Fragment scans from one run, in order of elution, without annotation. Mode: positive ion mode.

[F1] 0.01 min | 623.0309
289.9417	4
331.9522	6
351.9597	5
393.9687	14
413.9756	11
415.9725	12
455.9874	13
457.9852	5
475.9938	14
477.9890	27
540.0060	75
541.0088	11
558.0185	22
623.0317	100

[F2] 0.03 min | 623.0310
331.9530	9
351.9596	6
393.9703	16
413.9716	6
415.9704	10
455.9868	13
457.9787	4
475.9934	17
477.9880	33
540.0051	85
541.0065	9
558.0172	25
623.0323	100

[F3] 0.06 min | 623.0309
331.9527	6
351.9587	5
393.9700	16
395.9669	6
413.9743	10
415.9720	7
455.9873	12
475.9946	17
477.9874	27
478.9856	5
540.0052	84
541.0069	9
558.0162	25
623.0311	100

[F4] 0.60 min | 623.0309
289.9432	4
331.9556	6
351.9604	4
393.9705	15
413.9745	9
415.9723	10
455.9856	15
475.9916	10
477.9872	25
478.9851	4
540.0054	77
541.0096	9
558.0175	23
623.0320	100

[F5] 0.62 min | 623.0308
289.9409	5
331.9549	6
351.9582	7
393.9705	13
413.9757	10
415.9724	10
455.9864	14
475.9926	18
477.9890	35
478.9901	5
540.0059	84
541.0078	7
558.0168	26
623.0319	100

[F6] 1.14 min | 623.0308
289.9413	5
331.9528	6
351.9567	6
393.9688	16
413.9765	11
415.9714	11
455.9871	15
457.9830	5
475.9928	18
477.9881	32
540.0059	87
541.0087	11
558.0177	24
623.0316	100

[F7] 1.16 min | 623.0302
331.9495	8
353.9539	7
393.9681	17
413.9776	8
415.9718	10
455.9866	22
457.9866	5
475.9923	12
477.9862	31
478.9862	5
540.0057	99
541.0073	9
558.0167	27
623.0302	100

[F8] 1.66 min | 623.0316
331.9524	8
351.9616	7
393.9690	12
395.9655	6
413.9740	8
415.9730	12
455.9877	15
457.9839	5
475.9933	14
477.9890	37
540.0063	100
541.0060	14
558.0167	27
623.0322	98

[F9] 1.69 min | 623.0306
289.9413	6
331.9533	12
351.9598	6
393.9709	13
413.9767	13
415.9717	16
455.9858	17
457.9821	5
475.9915	21
477.9897	36
540.0057	92
541.0103	10
558.0163	31
623.0305	100

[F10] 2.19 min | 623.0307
289.9432	6
331.9502	10
351.9580	4
393.9707	18
413.9778	9
415.9712	6
455.9867	16
457.9833	9
475.9911	18
477.9878	39
540.0043	86
541.0078	14
558.0179	32
623.0310	100

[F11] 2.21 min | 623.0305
291.9377	6
331.9541	5
351.9627	6
353.9565	5
393.9680	21
413.9773	11
415.9715	13
455.9825	15
475.9939	16
477.9894	37
540.0061	100
541.0054	10
558.0189	32
623.0320	100

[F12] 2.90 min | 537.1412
187.0056	12
205.0159	78
206.0191	9
223.0264	100
224.0292	10
241.0372	86
242.0411	10
259.0491	12
371.0789	31
372.0819	8
389.0908	17

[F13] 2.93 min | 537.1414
187.0069	12
205.0164	77
206.0206	8
223.0271	99
224.0296	15
241.0376	100
242.0412	11
259.0475	14
371.0786	36
372.0826	6
389.0910	21
390.0938	4

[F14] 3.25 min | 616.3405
114.1019	17
115.1009	17
215.0874	15
355.0812	16
393.9692	23
413.9708	26
455.9883	36
475.9935	19
477.9877	31
540.0029	100
558.0140	18
573.3387	55
575.3460	21
616.3368	79

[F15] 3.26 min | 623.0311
311.9495	4
331.9533	8
351.9602	8
393.9718	16
395.9658	4
413.9765	11
415.9721	13
455.9846	16
475.9911	15
477.9873	31
540.0057	85
541.0080	12
558.0178	29
623.0315	100

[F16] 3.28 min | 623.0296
125.9901	4
289.9442	4
331.9528	8
393.9708	14
413.9752	7
415.9730	10
455.9861	14
457.9834	7
475.9934	15
477.9878	26
540.0057	86
541.0096	10
558.0170	24
623.0313	100

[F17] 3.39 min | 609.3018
84.0748	54
89.0558	100
147.0469	68
177.1091	60
180.1014	69
215.1324	70
217.0911	59
246.1485	61
259.0942	59
291.1363	64
311.1972	54
313.1112	52
403.2094	75
606.2837	67

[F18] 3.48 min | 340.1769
71.0684	15
84.0792	30
133.0626	15
136.0696	15
160.0933	16
164.0692	100
165.0731	34
171.0340	16
183.0899	18
210.1141	18
212.1392	27
246.0715	16
338.1333	28
340.1724	70

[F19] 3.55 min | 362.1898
89.0577	14
124.0728	8
133.0624	12
133.0830	14
137.0951	9
191.0694	10
201.0685	7
205.0994	8
206.1142	16
219.1030	13
255.1056	9
297.1378	10
359.6873	9
362.1913	100

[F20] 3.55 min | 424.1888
96.0778	4
120.0777	7
124.0745	13
138.0888	6
169.1317	4
180.1012	100
181.1033	20
284.0959	4
285.1093	4
303.1663	7
326.1351	6
373.1634	4
421.2972	11
422.2512	5

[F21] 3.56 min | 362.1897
124.0760	23
134.0623	14
166.0861	17
167.0843	15
206.1184	30
235.1410	27
278.1028	17
280.9357	14
292.0702	14
315.1422	14
336.0920	16
360.1873	18
360.2296	19
362.1897	100

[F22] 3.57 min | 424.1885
120.0833	9
121.0849	5
124.0741	11
136.0737	12
137.0571	6
166.0837	6
180.0995	100
181.1036	15
188.0661	15
191.1158	6
298.1379	6
303.1713	11
421.7198	6
422.2068	7

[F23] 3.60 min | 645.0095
185.1566	29
187.1064	32
190.0559	23
301.1313	25
346.1600	24
347.1919	24
351.0820	28
373.2096	25
568.1669	27
642.2374	31
642.3519	32
643.2974	40
643.3427	70
645.0037	100

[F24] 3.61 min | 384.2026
84.0783	13
114.0565	4
236.0327	4
241.0609	6
250.0630	4
258.1401	6
259.1254	5
260.1267	20
263.1345	5
320.1391	6
329.1034	4
338.1774	6
381.6933	11
384.2041	100

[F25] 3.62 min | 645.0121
307.0859	15
317.1056	14
401.1993	16
435.0676	16
457.6926	15
512.3770	14
544.1525	14
553.0483	14
627.2661	14
642.2393	17
642.2949	18
642.3356	21
643.2787	32
645.0171	100

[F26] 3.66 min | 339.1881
96.0798	4
121.0629	3
124.0745	20
136.0739	70
137.0764	7
164.0691	100
165.0713	6
182.0794	9

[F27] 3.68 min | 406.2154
84.0787	4
121.0999	4
137.0576	4
144.0745	4
166.0863	5
206.1171	3
235.0936	3
264.0879	4
264.1181	4
279.1342	10
313.0986	4
321.0705	4
389.1516	5
406.2149	100

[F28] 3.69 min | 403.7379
121.1001	17
133.0844	30
157.0970	17
177.1098	23
206.1178	26
210.1577	18
263.1263	20
279.1307	100
330.2723	18
341.1385	26
348.2946	27
365.3176	39
377.1601	21
383.3255	30

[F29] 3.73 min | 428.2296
89.0580	5
144.0760	4
180.0986	3
239.1428	3
300.1283	4
303.1349	4
304.0744	3
304.1206	7
305.1197	3
305.1765	4
411.1770	3
425.2229	9
425.7235	10
428.2294	100

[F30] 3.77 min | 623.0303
331.9526	9
373.9645	5
393.9700	19
395.9651	6
413.9726	11
415.9732	10
455.9869	22
457.9862	8
475.9941	21
477.9872	36
540.0058	80
541.0101	14
558.0154	30
623.0320	100

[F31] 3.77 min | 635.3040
180.1009	3
343.1642	100
344.1673	13
466.2283	5
510.2174	5
511.2286	3
635.3036	16

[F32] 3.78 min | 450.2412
88.0368	3
110.0706	4
133.0857	9
177.1107	4
208.0932	3
241.1526	3
379.0905	3
433.1338	4
447.1242	3
447.2323	7
447.7371	10
448.1719	4
448.2591	4
450.2418	100

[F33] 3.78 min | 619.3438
167.0794	5
185.0903	5
331.9508	10
351.9594	5
393.9693	17
413.9747	5
415.2554	10
415.9734	10
455.9877	13
475.9912	15
477.9901	34
540.0052	100
541.0110	9
558.0184	37

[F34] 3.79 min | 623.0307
289.9406	5
331.9530	7
351.9579	7
393.9693	13
413.9783	8
415.9710	13
455.9881	13
475.9938	20
477.9885	31
478.9849	5
540.0051	96
541.0118	12
558.0172	27
623.0328	100

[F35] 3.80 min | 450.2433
120.0769	10
133.0879	8
144.0734	5
166.0874	8
180.1026	5
197.0833	6
199.1832	6
223.1030	6
308.1160	6
355.1240	6
447.2239	5
447.7364	6
448.2530	7
450.2430	100

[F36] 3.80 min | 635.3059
301.1511	5
343.1174	5
343.1656	100
344.1653	20
355.1204	4
466.2371	6
467.2409	9
468.2480	4
480.2025	6
510.2251	14
511.2344	9
592.7292	4
633.3411	8
635.3069	29

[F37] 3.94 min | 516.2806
159.0281	5
180.1027	8
229.1513	8
277.0932	6
383.1574	8
387.0906	6
393.1307	6
408.2419	5
495.2921	10
496.1855	7
513.1929	7
513.2609	12
514.2772	10
516.2814	100

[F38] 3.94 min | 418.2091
91.0539	4
107.0484	6
107.0743	4
120.0801	13
133.1012	5
171.1223	4
225.0710	4
226.0069	4
249.1353	10
256.0643	4
293.1203	4
294.1369	100
295.1411	31
311.0777	5

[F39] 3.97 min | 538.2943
137.0612	4
143.1176	4
163.0756	4
166.0888	5
177.1107	5
180.0997	7
222.0786	5
382.1500	4
488.1261	4
493.0958	4
517.4860	4
535.2606	7
536.2745	6
538.2947	100

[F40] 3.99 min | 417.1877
174.0562	8
180.0990	11
220.0957	9
233.0766	7
233.1000	7
234.1155	9
236.1266	10
249.1337	10
275.1408	10
279.1133	13
294.1359	100
295.1461	11
301.1135	7
399.1944	10

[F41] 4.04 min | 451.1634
100.0747	7
156.1003	8
159.1155	7
161.1308	22
255.2083	26
256.2129	6
273.2201	38
274.2228	15
383.2946	9
430.3309	100
431.3333	49
432.3372	9
448.3429	10
449.3425	8

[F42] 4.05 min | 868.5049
110.0588	1
301.1187	1
303.1705	2
437.1750	2
497.2080	2
521.2424	1
790.2886	1
834.2422	1
864.3716	1
865.9351	1
866.4567	2
868.5072	100

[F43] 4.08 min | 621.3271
373.1746	100
374.1797	26
464.2169	40
465.2244	47
466.2309	42
467.2368	15
475.9926	10
477.9889	13
496.2444	17
497.2491	16
540.0055	56
558.0199	17
589.3019	21
590.2993	10

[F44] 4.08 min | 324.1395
84.0781	8
96.0807	9
103.0549	7
105.0684	100
106.0707	6
124.0747	17
125.0821	9
126.0900	11
204.1405	6
233.0264	7
268.1262	6
306.2017	5
315.1369	7

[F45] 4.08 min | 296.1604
96.0793	23
106.0633	9
110.0589	25
124.0741	100
125.0807	49
126.0856	8
136.0741	20
164.0691	16
180.1006	9
211.1215	7
225.1378	10
283.1413	12
285.1586	36
286.1694	9

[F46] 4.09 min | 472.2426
110.0683	4
124.0738	6
168.0648	7
180.1004	100
181.1041	7
247.0863	4
303.1718	14
304.1741	3
346.1263	4
347.1592	16
348.1629	8
349.1680	3

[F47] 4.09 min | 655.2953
180.1006	7
220.0675	7
303.1585	9
345.1428	100
346.1468	20
409.1103	11
470.2339	10
508.1010	6
534.1915	6
615.2801	9
616.2955	8
629.2729	6
635.2870	9
653.2459	6

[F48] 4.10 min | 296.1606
106.0632	9
110.0583	28
124.0739	100
125.0816	57
126.0897	12
136.0747	17
164.0692	22
180.0996	7
211.1237	11
212.1249	8
225.1364	12
271.1425	10
283.1422	10
285.1584	39

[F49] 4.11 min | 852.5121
284.9708	3
591.3250	9
593.3451	4
598.2214	4
614.3130	4
616.3188	3
635.2800	5
649.7424	4
669.3015	3
680.3914	4
717.1025	4
748.9729	3
757.1693	4
852.5084	100

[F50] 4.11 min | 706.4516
129.0997	2
213.1535	1
244.0659	1
278.0124	1
300.1514	1
340.2625	1
343.1590	1
534.1948	3
590.7100	1
593.3355	2
629.2586	3
631.2852	2
657.2720	2
706.4515	100

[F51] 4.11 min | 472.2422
93.0679	4
124.0736	11
143.0753	4
168.0620	5
180.1003	100
181.1044	9
201.0520	4
247.0778	5
279.0193	4
303.1653	9
344.1687	5
347.1618	20
348.1658	4
351.1782	5

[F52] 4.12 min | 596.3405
343.1645	43
344.1714	100
345.1738	31
346.1760	4
468.2483	21
469.2545	18
470.2589	6
593.3318	35
594.3354	16

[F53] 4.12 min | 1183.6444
591.3181	100
592.3218	34
593.3297	29
594.3343	10

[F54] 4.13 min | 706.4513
137.0596	4
287.1197	3
303.1658	4
317.2026	3
343.1656	3
383.1319	3
385.1451	3
534.1988	6
591.2996	3
629.2493	4
644.0099	3
651.2447	3
657.2679	5
706.4528	100

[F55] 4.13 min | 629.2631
343.1666	39
344.1709	22
399.1218	32
462.2118	16
469.2540	15
506.1956	100
507.1961	31
508.2067	27
524.2079	25
591.3199	15
592.3221	15
622.0272	27
626.3479	24
629.2650	84

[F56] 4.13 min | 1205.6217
591.3156	41
592.3209	23
593.3328	10
594.3282	5
613.2988	100
614.3024	42
615.3124	30
616.3166	10

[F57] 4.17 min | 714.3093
110.0702	3
136.0737	5
147.0431	6
179.0710	4
180.1006	5
227.1762	9
229.1510	4
251.0911	100
252.0934	14
326.2419	3
655.2442	4
656.2444	4
714.3073	21

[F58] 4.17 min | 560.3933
124.0756	4
180.1036	4
201.1279	3
217.1265	4
304.0574	3
314.1616	3
315.1644	3
325.0981	7
343.1184	3
417.1438	4
449.1867	4
455.1888	3
558.3828	6
560.3962	100

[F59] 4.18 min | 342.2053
103.0506	6
105.0685	34
150.0248	5
153.0171	15
283.0581	13
284.0679	25
287.0538	24
299.0515	8
301.0692	28
311.0525	17
313.0313	7
315.0491	100
329.0642	13
342.2052	6

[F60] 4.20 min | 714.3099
180.0981	8
201.1295	4
237.1296	4
251.0897	100
252.0901	5
601.7318	4
644.5574	5
652.2211	5
656.2629	6
696.2657	6
701.1019	4
714.3118	31

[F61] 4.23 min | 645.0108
169.0864	25
180.1008	58
197.0751	31
301.1587	33
319.1644	27
341.1482	26
395.1562	32
419.1586	25
534.7089	27
586.1279	28
590.1429	26
590.2653	27
643.3139	81
645.0115	100

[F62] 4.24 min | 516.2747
180.0997	7
209.0322	4
217.0837	4
301.1055	4
301.1541	4
323.0768	4
357.1916	4
375.1165	4
396.3260	38
397.3270	7
398.3373	4
513.2533	4
514.1043	5
516.2764	100

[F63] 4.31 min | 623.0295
373.1749	36
393.9723	18
413.9737	12
415.9717	9
455.9870	22
464.2190	20
465.2264	19
466.2315	13
475.9931	19
477.9890	26
540.0045	97
558.0179	38
589.3027	9
623.0321	100

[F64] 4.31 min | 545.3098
126.0910	7
271.1476	25
292.1892	9
297.1510	10
298.1689	10
363.1232	8
406.2155	13
419.2100	19
420.2277	39
421.2331	100
421.2880	7
422.2397	22
428.2759	20
545.3072	28

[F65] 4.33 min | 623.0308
331.9536	10
393.9697	14
413.9742	8
415.9703	12
455.9867	15
457.9834	4
465.2233	7
475.9931	16
477.9885	32
478.9934	5
540.0041	88
541.0090	9
558.0162	27
623.0306	100

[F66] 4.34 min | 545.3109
166.0864	12
180.1049	11
271.1446	44
297.1573	34
298.1636	11
336.0700	7
368.2814	7
406.2068	15
418.2125	19
419.2181	22
420.2297	31
421.2349	100
422.2422	30
545.3154	20

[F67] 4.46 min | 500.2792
180.1012	15
215.1042	6
224.9905	6
229.0143	5
243.0896	6
255.2819	6
269.1336	8
272.1340	6
354.1002	6
380.3301	100
381.3305	35
465.2162	6
498.3524	8
500.2811	100

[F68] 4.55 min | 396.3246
81.0321	6
95.0512	6
107.0477	15
108.0784	13
166.0868	6
167.1030	7
168.1028	11
188.9143	7
245.1944	6
265.0847	8
267.9410	6
272.1266	18
274.1423	9
396.3241	100

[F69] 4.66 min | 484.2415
91.0518	4
161.1305	4
255.2061	8
271.1066	4
299.1359	6
345.1451	17
346.1512	8
358.1526	3
359.1608	100
360.1635	29
412.3229	5
430.3286	8

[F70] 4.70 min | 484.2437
90.9757	6
119.0819	6
131.0905	10
149.1307	7
233.0738	6
253.1405	15
273.2239	8
345.1466	15
346.1393	8
359.1574	100
360.1633	15
404.0812	7
430.3286	7
465.2863	6

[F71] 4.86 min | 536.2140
136.0037	10
162.1104	36
351.1941	11
399.3264	12
435.2162	10
457.2117	20
461.1972	15
479.2079	100
480.2138	26
517.2378	18
518.2391	14
521.2144	25
533.2304	9
533.2727	12

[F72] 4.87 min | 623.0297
289.9421	6
331.9514	11
351.9602	7
393.9710	16
413.9767	11
415.9719	9
455.9845	12
475.9937	16
477.9869	32
478.9851	5
540.0049	95
541.0067	12
558.0172	25
623.0328	100

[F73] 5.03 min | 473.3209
70.0634	10
83.0838	5
119.0831	11
135.0782	8
145.1000	5
161.1319	7
163.0737	5
222.9449	6
273.2182	9
414.3300	9
473.3227	100

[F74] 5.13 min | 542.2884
85.0259	3
95.0844	3
143.0865	4
162.1115	100
163.1161	18
335.1780	3
339.1750	4
381.1864	10
483.2218	13
484.2224	3

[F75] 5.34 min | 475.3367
95.0857	7
161.0979	5
280.1301	4
340.1645	3
395.2220	4
413.2326	10
414.2390	3
431.2456	13
432.2453	5
449.2542	11
467.2698	8
472.3054	24
473.3076	20
475.3399	100

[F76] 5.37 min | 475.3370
277.0564	6
395.2252	21
396.2283	8
413.2377	32
414.2346	12
415.2362	7
431.2457	49
432.2562	9
433.2711	6
449.2535	42
450.2593	7
467.2622	9
468.2607	5
475.3387	100

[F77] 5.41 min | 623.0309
289.9402	6
290.9270	5
331.9548	4
351.9609	4
393.9682	12
413.9770	13
415.9753	12
455.9853	12
475.9908	20
477.9896	39
540.0055	83
541.0134	10
558.0165	29
623.0312	100

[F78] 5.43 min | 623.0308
290.9254	4
331.9530	8
393.9698	11
395.9638	4
413.9763	9
415.9717	13
455.9879	12
475.9904	14
477.9876	26
478.9860	4
540.0059	76
541.0077	11
558.0179	23
623.0310	100

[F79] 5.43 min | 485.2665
91.0527	5
103.0387	10
161.1290	4
162.1113	100
163.1183	7
189.1605	7
280.7955	6
324.1653	6
358.1689	4
407.3214	5
426.1921	15
427.1971	9

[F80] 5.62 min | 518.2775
262.2528	15
395.2272	24
396.2325	8
413.2362	68
414.2418	16
429.2303	7
431.2462	91
432.2495	31
449.2560	100
450.2605	24
467.2688	62
468.2691	11
495.2580	6
515.3605	7

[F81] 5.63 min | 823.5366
173.0832	5
279.2345	6
429.2231	5
431.2447	7
435.2443	6
437.2616	14
447.2427	10
451.2697	6
467.2739	9
787.5143	8
805.5246	21
806.5298	8
821.5391	14
823.5403	100

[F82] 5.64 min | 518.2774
262.2525	20
395.2271	27
413.2357	86
414.2404	31
429.2270	32
431.2475	100
432.2495	24
447.2458	34
449.2581	86
450.2597	31
465.2515	30
467.2664	58
468.2696	21
469.2761	11

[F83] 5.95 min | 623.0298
289.9421	6
290.9272	5
291.9390	6
351.9583	7
393.9706	14
413.9775	7
415.9724	9
455.9846	16
475.9914	19
477.9884	27
540.0037	83
541.0110	9
558.0165	29
623.0312	100

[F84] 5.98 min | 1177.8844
357.2786	89
358.2816	22
359.2849	3
375.2891	44
376.2920	10
393.2996	8
767.5839	10
768.5872	5
785.5941	100
786.5978	48
787.6010	14

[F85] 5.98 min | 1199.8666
415.2814	63
416.2854	16
433.2915	10
807.5761	100
808.5790	49
809.5822	14

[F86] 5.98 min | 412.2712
135.1144	5
161.1304	5
175.1457	4
189.1626	3
195.1355	5
201.1634	4
215.1776	6
221.1538	5
243.2077	4
247.1679	6
339.2664	7
357.2783	100
358.2813	25
395.2250	5

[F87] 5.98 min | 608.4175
339.2679	4
357.2775	100
358.2810	28
359.2862	5
403.2691	6
403.7695	3
412.2708	9
412.7753	4
421.2792	6
421.7789	5
431.2464	6
449.2567	10
467.2683	6
608.4205	8

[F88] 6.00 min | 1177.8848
339.2683	4
357.2781	92
358.2814	23
375.2888	46
376.2921	11
393.2993	8
767.5831	12
768.5867	6
785.5933	100
786.5969	51
787.6011	16

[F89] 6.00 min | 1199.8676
413.2662	3
415.2814	71
416.2852	17
417.2869	3
433.2926	10
807.5754	100
808.5788	50
809.5837	15

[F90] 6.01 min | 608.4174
339.2637	4
357.2782	100
358.2808	27
359.2844	4
403.2660	4
412.2723	7
412.7759	5
421.7791	5
431.2455	6
449.2599	6
467.2681	4
608.4187	7

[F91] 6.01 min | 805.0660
357.2774	5
413.2661	13
415.2813	100
416.2850	20
433.2914	14
434.2956	3
608.4191	17
608.9225	13
609.4214	5

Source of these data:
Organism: Homo sapiens
Acquired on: maXis
Preparation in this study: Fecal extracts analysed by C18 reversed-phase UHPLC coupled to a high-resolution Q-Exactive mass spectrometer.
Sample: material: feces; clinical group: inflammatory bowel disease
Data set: IBD Severity Part 2 Human Samples
Accession: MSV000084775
